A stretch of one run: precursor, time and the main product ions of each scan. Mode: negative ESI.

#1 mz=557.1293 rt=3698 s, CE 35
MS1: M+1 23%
strong (>30%): 514.2326
medium (5-30%): 513.2979
weak (<5%): 472.2323 539.4775

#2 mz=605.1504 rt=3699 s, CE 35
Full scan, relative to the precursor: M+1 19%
strong (>30%): 269.0621 473.2136 545.2996 563.2884
medium (5-30%): 311.0611 443.2791 587.4470
weak (<5%): 560.1585 561.2121 569.4043

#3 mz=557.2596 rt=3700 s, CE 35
strong (>30%): 513.1557
weak (<5%): 497.2803 539.2903

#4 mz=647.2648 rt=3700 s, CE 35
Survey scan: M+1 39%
strong (>30%): 615.3671
medium (5-30%): 523.2139 571.3749 603.3156
weak (<5%): 447.4108 491.3427 529.3712 597.3448 629.4581

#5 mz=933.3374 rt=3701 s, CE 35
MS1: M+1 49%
strong (>30%): 889.4903
medium (5-30%): 799.4099 888.8403
weak (<5%): 415.3006 757.2346

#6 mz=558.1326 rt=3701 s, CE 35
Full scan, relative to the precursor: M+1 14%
strong (>30%): 514.2169
medium (5-30%): 497.3370 513.3438 539.3610
weak (<5%): 173.0471 175.0090 439.3635 472.1394

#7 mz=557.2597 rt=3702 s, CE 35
strong (>30%): 513.1310
medium (5-30%): 471.1628 539.5391
weak (<5%): 497.3525

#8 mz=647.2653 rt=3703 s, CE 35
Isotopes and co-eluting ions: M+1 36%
strong (>30%): 523.2354 615.3820
medium (5-30%): 529.3099 571.4067 603.2123 614.7146 629.3959
weak (<5%): 405.2898 447.2650 491.3104 510.3139

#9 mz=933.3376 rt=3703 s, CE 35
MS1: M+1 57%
strong (>30%): 890.4990
medium (5-30%): 846.3065
weak (<5%): 331.4095 810.4460 834.1810 889.3568 902.1409 915.6487 916.3569

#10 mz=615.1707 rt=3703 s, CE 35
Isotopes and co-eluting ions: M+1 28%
strong (>30%): 469.2141 471.2541 571.1927
medium (5-30%): 235.1285 307.1287 325.0950 349.0499 389.2951 425.2967 427.2797 451.3340 509.2775 513.4267 553.3431 596.5869 597.3028
weak (<5%): 380.9527 408.1909 453.2578 535.2969 568.7067 579.3355

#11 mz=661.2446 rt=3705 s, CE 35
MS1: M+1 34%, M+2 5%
strong (>30%): 261.1686 585.3384 629.3595
medium (5-30%): 231.0571 259.0664 287.0583 297.1258 303.2191 329.2475 357.3297 373.0854 538.2859 567.2780 611.1944 615.4092 617.4416 628.7355 643.2587
weak (<5%): 537.3977 559.3860 599.1052 638.9343

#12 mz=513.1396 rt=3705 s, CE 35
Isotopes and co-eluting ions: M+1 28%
strong (>30%): 163.0056 349.1222 469.1409
medium (5-30%): 291.2642 325.2100 381.1060 433.2374 467.3185 495.3170
weak (<5%): 145.0699 329.1943 435.2931 453.0773

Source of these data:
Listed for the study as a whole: Petroselinum crispum, blank sample
MS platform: LTQ-FT (Thermo Fisher Scientific)
Sample: treatment: cultivation shelf grown, 15N labeled; cultivar: Paramount; tissue: shoot; organism: Petroselinum crispum
Data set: LC-MS analysis of parsley
Repository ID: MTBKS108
